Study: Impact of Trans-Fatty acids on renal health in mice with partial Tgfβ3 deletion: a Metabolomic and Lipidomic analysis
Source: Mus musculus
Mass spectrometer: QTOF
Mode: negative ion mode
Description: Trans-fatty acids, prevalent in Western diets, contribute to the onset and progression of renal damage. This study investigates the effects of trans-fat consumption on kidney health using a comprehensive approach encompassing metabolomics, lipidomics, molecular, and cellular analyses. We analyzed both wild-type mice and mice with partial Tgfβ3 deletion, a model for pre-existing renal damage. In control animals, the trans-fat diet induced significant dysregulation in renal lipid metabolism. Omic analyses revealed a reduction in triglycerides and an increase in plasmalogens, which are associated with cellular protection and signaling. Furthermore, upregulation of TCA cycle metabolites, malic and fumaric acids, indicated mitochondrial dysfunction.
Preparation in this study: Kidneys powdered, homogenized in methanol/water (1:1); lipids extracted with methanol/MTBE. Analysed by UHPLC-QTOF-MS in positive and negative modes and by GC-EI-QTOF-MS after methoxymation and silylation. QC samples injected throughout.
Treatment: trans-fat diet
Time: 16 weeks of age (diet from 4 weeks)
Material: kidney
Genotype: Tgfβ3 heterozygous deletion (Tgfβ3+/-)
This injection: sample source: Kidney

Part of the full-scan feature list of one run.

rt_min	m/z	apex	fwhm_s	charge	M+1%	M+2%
0.62	102.949	4.5e4	5	1	4	-
0.62	114.989	1.2e4	5	1	13	-
0.62	307.856	1.1e4	5	1	13	8
0.62	336.860	9.5e3	4	-	-	-
0.62	217.861	9.4e3	4	-	-	-
0.62	304.910	7.3e3	4	-	-	-
0.62	173.871	7.0e3	4	-	-	-
0.62	129.881	5.1e3	4	-	-	-
0.64	146.939	3.8e4	5	1	6	-
0.64	190.929	2.8e4	6	1	6	10
0.64	158.979	1.5e4	5	-	-	-
0.64	58.959	1.2e4	5	-	-	-
0.64	101.950	6.4e3	4	-	-	-
0.65	394.891	8.4e3	3	-	-	-
0.65	145.934	8.1e3	4	-	-	-
0.65	102.934	6.0e3	5	-	-	-
0.65	326.903	5.7e3	3	-	-	-
0.65	258.916	4.9e3	4	-	-	-
0.67	112.986	1.8e5	4	1	2	-
0.67	248.961	5.5e4	4	-	-	-
0.67	235.926	8.9e3	4	-	-	-
0.70	168.028	7.1e4	3	-	-	-
0.70	396.126	3.8e4	3	1	18	11
0.70	184.001	1.8e4	3	-	-	-
0.70	181.071	1.7e4	3	-	-	-
0.70	154.061	1.2e4	4	-	-	-
0.70	315.024	8.1e3	3	-	-	-
0.70	330.997	7.8e3	6	-	-	-
0.70	88.040	7.6e3	7	-	-	-
0.70	225.986	7.0e3	3	-	-	-
0.70	145.062	6.7e3	3	-	-	-
0.70	309.094	5.9e3	4	-	-	-
0.70	100.040	5.7e3	4	-	-	-
0.70	378.081	5.4e3	6	-	-	-
0.70	241.959	5.1e3	3	-	-	-
0.70	180.066	4.7e3	4	-	-	-
0.72	267.072	1.9e5	6	1	11	1
0.72	146.045	6.9e4	5	1	6	-
0.72	102.055	5.1e4	5	1	5	-
0.72	243.061	4.0e4	5	1	12	-
0.72	181.964	3.0e4	4	-	-	-
0.72	132.029	2.6e4	7	-	-	-
0.72	302.065	2.2e4	3	-	-	-
0.72	142.997	2.2e4	3	-	-	-
0.72	293.041	1.3e4	4	-	-	-
0.72	390.953	1.1e4	3	-	-	-
0.72	179.055	1.1e4	7	-	-	-
0.72	183.961	1.0e4	5	-	-	-
0.72	282.083	9.2e3	6	-	-	-
0.72	94.924	9.1e3	5	-	-	-
0.72	139.983	8.9e3	5	-	-	-
0.72	356.098	7.7e3	8	-	-	-
0.72	325.031	7.4e3	4	-	-	-
0.72	377.084	7.2e3	5	-	-	-
0.72	392.950	6.8e3	3	-	-	-
0.72	304.062	6.8e3	3	-	-	-
0.72	414.069	6.5e3	4	-	-	-
0.72	99.008	6.3e3	5	-	-	-
0.72	145.012	4.9e3	5	-	-	-
0.72	92.025	4.7e3	11	-	-	-
0.72	309.015	4.4e3	3	-	-	-
0.74	124.006	1.1e6	6	1	3	4
0.74	360.071	9.9e4	7	1	12	2
0.74	271.002	6.8e4	4	1	9	9
0.74	135.030	6.1e4	6	1	6	-
0.74	128.034	4.3e4	8	1	6	-
0.74	151.024	4.2e4	5	-	-	-
0.74	214.047	3.8e4	8	-	-	-
0.74	286.976	2.9e4	4	1	8	19
0.74	193.034	2.6e4	5	1	8	-
0.74	108.019	1.3e4	6	-	-	-
0.74	111.018	1.2e4	5	-	-	-
0.74	92.927	1.2e4	5	-	-	-
0.74	167.019	1.0e4	5	-	-	-
0.74	175.023	9.8e3	4	-	-	-
0.74	113.023	9.0e3	5	-	-	-
0.74	485.085	7.2e3	5	-	-	-
0.74	140.010	7.0e3	8	-	-	-
0.74	507.067	6.8e3	5	-	-	-
0.74	340.033	6.4e3	4	-	-	-
0.74	157.012	6.1e3	5	-	-	-
0.74	106.979	5.9e3	5	-	-	-
0.74	249.020	5.8e3	4	-	-	-
0.74	528.105	5.2e3	4	1	30	-
0.74	115.003	4.9e3	8	-	-	-
0.74	336.060	4.6e3	8	-	-	-
0.74	523.041	4.5e3	5	-	-	-
0.74	418.026	4.5e3	7	-	-	-
0.74	108.900	4.2e3	6	-	-	-
0.75	160.841	9.7e5	5	-	-	-
0.75	162.838	8.4e5	5	-	-	-
0.75	197.806	5.9e5	4	-	-	-
0.75	195.809	5.2e5	4	-	-	-
0.75	199.803	2.8e5	4	-	-	-
0.75	164.834	2.8e5	4	-	-	-
0.75	185.021	2.4e5	6	1	4	-
0.75	381.109	8.9e4	5	1	14	7
0.75	337.043	5.9e4	6	1	11	3
0.75	201.800	5.4e4	4	-	-	-
0.75	158.845	4.9e4	4	-	-	-
0.75	152.994	2.8e4	8	1	5	-
0.75	193.813	2.6e4	4	-	-	-
0.75	166.831	2.5e4	5	-	-	-
0.75	195.049	2.2e4	6	-	-	-
0.75	218.102	2.1e4	6	1	9	-
0.75	161.840	1.8e4	5	-	-	-
0.75	163.838	1.6e4	5	-	-	-
0.75	332.017	1.4e4	5	-	-	-
0.75	198.806	1.2e4	4	-	-	-
0.75	245.042	1.1e4	7	-	-	-
0.75	196.809	9.6e3	4	-	-	-
0.75	347.991	6.1e3	5	-	-	-
0.75	200.803	5.9e3	4	-	-	-
0.75	133.014	5.6e3	9	-	-	-
0.75	420.032	4.7e3	6	-	-	-
0.75	165.835	4.7e3	5	-	-	-
0.75	203.797	4.6e3	4	-	-	-
0.75	146.080	4.5e3	9	-	-	-
0.75	506.123	4.2e3	4	-	-	-
0.75	403.148	4.0e3	8	-	-	-
0.77	242.079	3.0e5	9	-	-	-
0.77	125.872	1.6e5	6	1	3	67
0.77	273.037	1.2e5	9	1	7	3
0.77	110.984	8.0e4	8	1	1	-
0.77	292.071	2.9e4	6	1	12	31
0.77	78.958	2.2e4	12	-	-	-
0.77	168.042	2.1e4	9	-	-	-
0.77	442.124	1.9e4	6	1	19	-
0.77	129.866	1.7e4	6	-	-	-
0.77	309.886	1.3e4	6	-	-	-
0.77	123.877	9.4e3	5	-	-	-
0.77	141.866	9.1e3	5	-	-	-
0.77	311.882	7.9e3	6	-	-	-
0.77	275.906	5.8e3	7	-	-	-
0.77	143.864	5.5e3	5	-	-	-
0.77	242.979	5.4e3	7	-	-	-
0.77	202.877	5.0e3	6	-	-	-
0.77	530.140	4.6e3	7	1	22	-
0.77	347.859	4.6e3	5	-	-	-
0.77	345.862	4.5e3	5	-	-	-
0.77	177.844	4.4e3	4	-	-	-
0.77	179.840	4.4e3	5	-	-	-
0.77	244.082	4.2e3	5	-	-	-
0.77	617.173	4.1e3	7	-	-	-
0.77	241.010	4.0e3	7	-	-	-
0.79	273.909	1.8e4	5	-	-	-
0.79	200.880	1.6e4	6	-	-	-
0.79	346.127	1.4e4	7	-	-	-
0.79	185.874	1.2e4	5	-	-	-
0.79	157.844	8.4e3	6	-	-	-
0.79	187.871	7.4e3	5	-	-	-
0.79	171.006	6.9e3	14	-	-	-
0.79	159.841	5.9e3	6	-	-	-
0.79	288.875	5.5e3	4	-	-	-
0.79	650.138	5.0e3	5	1	45	49
0.79	274.916	4.4e3	6	-	-	-
0.79	290.873	4.3e3	5	-	-	-
0.80	187.041	2.5e4	3	1	6	-
0.80	955.972	2.0e4	11	1	20	36
0.80	115.020	1.2e4	4	-	-	-
0.80	660.167	5.4e3	6	1	52	-
0.80	178.920	4.1e3	6	-	-	-
0.82	182.058	7.2e3	7	-	-	-
0.84	302.101	4.7e4	12	1	11	3
0.84	89.024	2.5e4	9	1	6	-
0.84	412.168	9.5e3	4	1	21	39
0.84	277.122	6.5e3	9	-	-	-
0.84	119.036	5.8e3	35	-	-	-
0.85	376.191	1.1e4	4	1	16	-
0.87	514.285	1.4e4	6	1	29	10
0.89	368.088	1.4e4	10	1	11	-
0.89	354.072	1.2e4	11	1	14	-
0.89	213.056	1.0e4	10	-	-	-
0.89	300.049	9.3e3	15	1	11	-
0.89	121.029	5.5e3	11	-	-	-
0.89	251.096	4.3e3	6	-	-	-
0.90	126.996	4.2e4	5	1	7	30
0.90	96.967	3.5e4	28	-	-	-
0.90	243.028	7.6e3	18	1	10	-
0.90	317.082	4.7e3	14	1	20	-
0.92	409.108	7.6e3	13	1	33	-
1.02	152.904	4.9e3	54	-	-	-
1.02	347.093	4.8e3	15	-	-	-
1.04	151.897	5.2e3	44	-	-	-
1.07	365.164	1.7e4	5	1	18	9
1.07	269.123	5.0e3	5	1	21	-
1.17	289.087	8.6e3	14	-	-	-
1.24	982.990	8.5e3	503	-	-	-
1.37	417.229	6.4e3	6	1	25	-
1.40	265.149	1.4e5	5	1	14	5
1.40	96.961	2.5e4	178	-	-	-
1.49	297.153	2.4e4	7	1	20	6
1.59	309.175	5.8e4	6	1	15	-
1.64	666.060	2.3e4	14	1	47	15
1.64	295.228	5.8e3	6	1	25	-
1.67	353.201	3.8e4	6	1	17	5
1.72	397.227	1.8e4	6	1	19	6
1.72	206.988	4.3e3	12	-	-	-
1.74	441.253	7.8e3	7	1	23	9
1.75	311.169	9.6e4	6	1	17	5
1.80	297.244	1.0e4	11	1	20	-
1.94	293.180	5.3e4	6	1	15	5
1.97	421.227	8.7e3	6	1	27	11
2.00	555.273	5.0e3	8	1	35	-
2.02	507.274	7.4e3	9	1	31	6
2.04	531.274	4.3e3	9	1	33	-
2.07	325.185	1.1e5	8	1	20	5
2.15	544.268	6.8e3	17	1	34	9
2.17	500.279	7.9e4	6	1	26	-
2.17	612.331	1.3e4	9	1	34	-
2.17	303.233	9.3e3	8	1	23	-
2.17	568.266	4.3e3	8	1	30	-
2.20	337.206	1.7e4	8	1	19	-
2.22	588.332	2.5e4	9	1	33	-
2.22	565.334	8.9e3	9	-	-	-
2.30	524.279	6.3e4	7	1	28	6
2.34	500.279	9.1e4	7	1	25	5
2.34	476.279	1.3e4	9	1	26	8
2.35	381.232	1.1e4	8	1	19	7
2.39	452.278	5.5e3	7	-	-	-
2.42	564.331	2.9e4	12	-	-	-
2.42	504.310	4.9e3	13	1	29	-
2.44	483.273	1.3e4	9	1	23	7
2.44	425.258	5.0e3	8	1	25	-
2.49	339.201	5.8e4	8	1	20	5
2.50	509.289	6.8e3	11	1	28	-
2.55	737.141	6.3e3	16	1	35	9
2.60	736.138	1.1e4	17	-	-	-
2.62	452.279	4.5e4	7	1	23	4
2.62	526.294	6.0e3	8	1	31	-
2.67	496.268	1.0e4	16	1	27	6
2.70	540.332	1.3e5	11	1	24	5
2.70	480.310	2.0e4	11	1	24	5
2.70	608.319	4.3e3	12	1	41	-
2.72	255.011	6.9e3	327	-	-	-
2.75	136.984	1.3e4	453	-	-	-
2.77	321.211	5.3e3	9	1	18	-
2.79	329.030	8.2e3	475	-	-	-
2.82	526.294	7.1e3	9	1	31	-
2.95	478.295	5.9e4	14	1	26	-
3.00	178.978	7.7e3	783	-	-	-
3.04	685.402	7.6e3	8	1	44	10
3.04	608.356	4.3e3	16	-	-	-
3.05	423.252	5.5e3	15	1	25	13
3.12	522.284	1.8e4	17	1	29	8
3.14	566.347	3.0e4	20	1	32	-
3.14	506.326	4.6e3	19	1	26	-
3.19	436.284	1.2e4	10	1	26	-
3.20	180.974	1.2e4	558	-	-	-
3.20	642.399	4.0e3	13	1	35	12
3.24	474.192	4.3e3	8	1	32	-
3.27	485.283	1.5e4	8	1	31	-
3.27	226.998	4.2e3	186	-	-	-
3.29	432.279	6.0e3	9	1	29	-
3.30	599.321	2.3e4	9	1	28	8
3.45	526.352	7.8e3	17	1	31	8
3.45	474.193	4.1e3	8	-	-	-
3.49	480.310	9.0e3	9	1	25	7
3.54	264.966	4.7e3	481	-	-	-
3.55	462.299	1.7e4	18	1	27	-
3.64	134.988	8.3e3	646	-	-	-
3.65	500.208	1.5e4	8	1	28	7
3.65	471.255	5.4e3	8	1	27	-
3.67	490.179	4.6e3	8	-	-	-
3.80	480.311	9.4e4	9	1	22	4
3.80	327.233	2.6e4	9	1	22	5
3.80	610.373	8.8e3	9	1	28	7
3.80	283.264	5.0e3	12	1	19	-
3.82	437.268	6.1e3	20	1	28	-
3.82	548.297	4.2e3	9	1	31	-
3.84	524.300	5.8e4	19	1	27	6
3.87	552.367	4.1e3	21	1	31	-
3.89	303.233	4.5e4	8	1	21	3
3.89	439.209	5.8e3	7	1	21	65
3.89	449.163	4.9e3	8	1	32	-
3.89	480.182	4.6e3	8	1	29	-
3.90	279.233	5.7e3	9	1	22	-
3.90	415.209	4.5e3	9	1	26	-
3.90	465.208	4.4e3	8	1	31	-
3.97	568.363	7.0e4	15	1	27	7
3.97	508.341	9.6e3	15	1	30	-
4.22	419.257	6.8e3	13	1	25	-
4.40	417.208	9.3e3	11	1	22	-
4.40	391.209	9.2e3	11	1	21	-
4.40	255.233	6.2e3	11	1	18	-
4.40	432.182	6.0e3	10	1	25	-
4.40	446.162	5.3e3	11	1	27	-
4.40	401.164	5.2e3	12	1	30	27
4.40	389.213	4.4e3	10	1	22	-
4.50	451.283	4.7e3	22	1	30	-
4.62	464.315	9.7e3	11	1	27	-
4.67	329.249	8.2e3	9	1	24	-
4.90	417.224	6.4e3	11	1	22	-
4.90	443.224	6.0e3	17	1	25	12
4.90	427.179	5.2e3	19	1	29	27
4.90	415.228	4.0e3	10	1	27	-
4.92	281.249	8.1e3	11	1	23	-
4.92	458.198	4.7e3	18	1	31	-
4.92	472.177	4.4e3	12	1	31	-
4.99	502.224	5.8e3	9	1	32	-
5.45	465.306	1.3e5	11	1	27	7
5.45	533.292	6.2e3	11	1	34	11
5.82	356.030	4.1e3	326	-	-	-
5.95	355.029	1.5e4	476	-	-	-
6.25	445.239	5.5e3	11	1	32	-
6.25	283.264	5.4e3	14	-	-	-
6.25	429.195	4.1e3	12	1	31	31
6.27	460.213	4.1e3	11	1	31	-
6.29	419.240	5.4e3	11	1	25	-
6.65	252.997	6.0e3	479	-	-	-
6.80	270.971	4.6e3	410	-	-	-
6.85	224.965	5.3e3	425	1	12	-
7.27	294.994	5.1e3	482	-	-	-
7.89	281.010	1.1e4	476	-	-	-
7.95	338.985	6.7e3	475	-	-	-
8.14	384.984	8.0e3	476	-	-	-
8.32	235.944	4.5e3	753	-	-	-
8.49	532.022	5.4e3	467	-	-	-
8.85	383.983	2.9e4	476	-	-	-
8.97	373.954	1.0e4	182	-	-	-
9.02	375.951	4.9e3	180	-	-	-
9.09	458.003	9.0e3	477	-	-	-
9.09	385.982	4.5e3	463	-	-	-
9.14	447.976	4.2e3	292	-	-	-
9.24	328.956	4.4e3	150	-	-	-
9.30	948.990	5.5e3	5	2	85	-
9.35	130.966	8.1e3	658	-	-	-
9.37	994.936	9.7e3	125	-	-	-
9.40	190.929	7.4e3	735	-	-	-
9.42	547.323	1.1e5	12	1	30	6
9.42	521.324	4.2e4	11	1	31	5
9.42	162.983	1.5e4	749	1	6	-
9.42	887.671	1.1e4	9	1	60	18
9.42	91.912	1.1e4	29	-	-	-
9.42	576.276	1.1e4	13	1	38	8
9.42	519.328	1.0e4	12	1	35	-
9.42	557.221	8.2e3	17	-	-	-
9.42	92.920	4.2e3	82	-	-	-
9.42	352.857	4.1e3	45	-	-	-
9.42	531.238	4.1e3	10	1	27	35
9.44	566.247	4.1e4	13	1	33	38
9.44	206.974	1.9e4	751	-	-	-
9.44	533.343	9.4e3	14	1	32	7
9.44	118.993	6.0e3	745	-	-	-
9.44	559.218	5.0e3	19	-	-	-
9.47	556.218	2.3e4	17	-	-	-
9.47	174.956	1.4e4	475	-	-	-
9.47	102.949	1.1e4	748	-	-	-
9.49	558.216	1.5e4	17	-	-	-
9.49	146.939	1.0e4	730	1	7	-
9.89	776.500	5.2e4	15	1	43	17
10.17	904.600	2.1e4	14	1	56	16
10.34	252.997	4.4e3	165	1	15	-
10.64	794.509	4.3e3	13	1	52	-
10.65	355.029	1.3e4	160	-	-	-
10.80	719.534	5.4e3	23	1	44	-
10.82	281.010	9.5e3	163	-	-	-
10.87	922.611	1.3e4	12	1	51	20
10.87	876.605	4.8e3	13	1	51	20
10.95	329.030	5.3e3	158	-	-	-
11.10	1068.668	9.0e3	12	1	62	21
11.15	778.516	7.4e4	14	1	42	17
11.30	817.502	5.2e3	31	-	-	-
11.32	338.984	7.5e3	245	-	-	-
11.34	745.552	1.1e5	29	1	41	10
11.39	906.616	3.4e4	13	1	53	16
11.39	769.502	4.8e3	41	1	48	-
11.40	813.537	7.9e3	30	-	-	-
11.44	220.976	4.7e3	254	-	-	-
11.60	294.994	5.3e3	241	-	-	-
11.72	733.550	9.0e3	22	-	-	-
11.79	458.003	1.0e4	242	-	-	-
11.87	254.937	4.1e3	228	-	-	-
11.97	373.954	1.1e4	155	-	-	-
12.04	116.929	6.8e3	973	-	-	-
12.05	328.956	4.7e3	153	-	-	-
12.09	447.975	4.4e3	161	-	-	-
12.10	744.563	9.6e3	12	-	-	-
12.10	125.873	7.1e3	166	-	-	-
12.10	375.951	5.1e3	154	-	-	-
12.14	383.983	3.1e4	244	1	27	-
12.20	580.495	4.2e4	14	1	37	8
12.24	679.412	7.1e3	21	1	43	-
12.27	807.504	4.3e3	24	1	48	14
12.39	819.516	7.9e3	30	-	-	-
12.39	828.095	4.9e3	227	1	69	-
12.44	747.569	9.1e5	23	1	45	9
12.44	815.554	5.3e4	23	1	41	11
12.44	893.493	1.2e4	26	1	41	-
12.45	687.545	2.3e4	22	1	43	11
12.45	892.488	1.2e4	24	-	-	-
12.45	799.532	5.2e3	24	-	-	-
12.45	877.522	5.0e3	25	-	-	-
12.45	915.476	4.2e3	27	-	-	-
12.45	820.524	4.2e3	27	-	-	-
12.47	878.513	7.4e3	25	1	49	16
12.47	737.535	5.9e3	29	1	46	-
12.50	895.497	4.0e3	24	-	-	-
12.59	795.518	4.2e3	33	1	55	-
12.60	771.518	8.7e3	35	1	49	18
